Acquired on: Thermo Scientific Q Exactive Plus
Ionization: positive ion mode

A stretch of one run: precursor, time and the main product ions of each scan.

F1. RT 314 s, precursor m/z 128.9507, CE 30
68.2883:1000
68.2923:592
87.0993:278
97.4234:535

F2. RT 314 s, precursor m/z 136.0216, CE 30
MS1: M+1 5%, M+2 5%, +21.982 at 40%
62.4258:266
64.0765:253
68.3829:1000
88.5194:279
90.3907:284
92.6331:282
97.4242:640
123.8173:314
133.8110:281
136.0216:752

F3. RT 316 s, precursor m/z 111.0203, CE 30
55.4153:530
62.7252:644
69.7158:1000
72.7493:607
74.9313:490
84.6338:552
97.4220:610
102.2679:537
105.7473:620

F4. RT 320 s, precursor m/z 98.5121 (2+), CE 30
57.9354:241
68.2834:236
70.0656:166
72.9376:160
79.0546:242
81.0701:1000
87.0041:484
88.0043:151
97.0092:164
113.9637:293

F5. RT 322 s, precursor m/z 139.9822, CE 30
71.8818:270
88.0165:213
116.9661:1000
139.9822:700

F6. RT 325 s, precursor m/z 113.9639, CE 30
50.4096:294
55.5381:288
68.9610:1000
68.9645:329
71.3175:365
82.3082:339
97.4262:548

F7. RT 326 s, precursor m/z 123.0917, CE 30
60.7308:492
63.8493:565
70.4764:1000
73.1343:679
74.3296:481
97.4269:672
106.3852:520

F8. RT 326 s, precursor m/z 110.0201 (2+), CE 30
60.2580:869
70.5948:864
70.7741:838
70.7780:963
85.2326:931
99.9685:757
166.6956:1000
199.2113:799

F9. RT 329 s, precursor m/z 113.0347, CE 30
56.2332:222
68.3280:1000
68.3320:477
72.7632:251
86.7023:248
97.4223:415
97.4273:416

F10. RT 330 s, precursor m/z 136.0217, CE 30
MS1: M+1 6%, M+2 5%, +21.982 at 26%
52.2254:193
59.2420:196
68.6077:1000
84.7026:184
97.4223:382
97.4276:295
100.7359:184
103.4303:193
109.8528:192
136.0209:515

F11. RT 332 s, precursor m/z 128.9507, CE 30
61.0794:333
68.3917:1000
68.3954:522
82.3530:317
96.4969:402
97.4227:838
97.4285:470
118.8636:362

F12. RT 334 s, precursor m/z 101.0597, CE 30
79.1548:1000
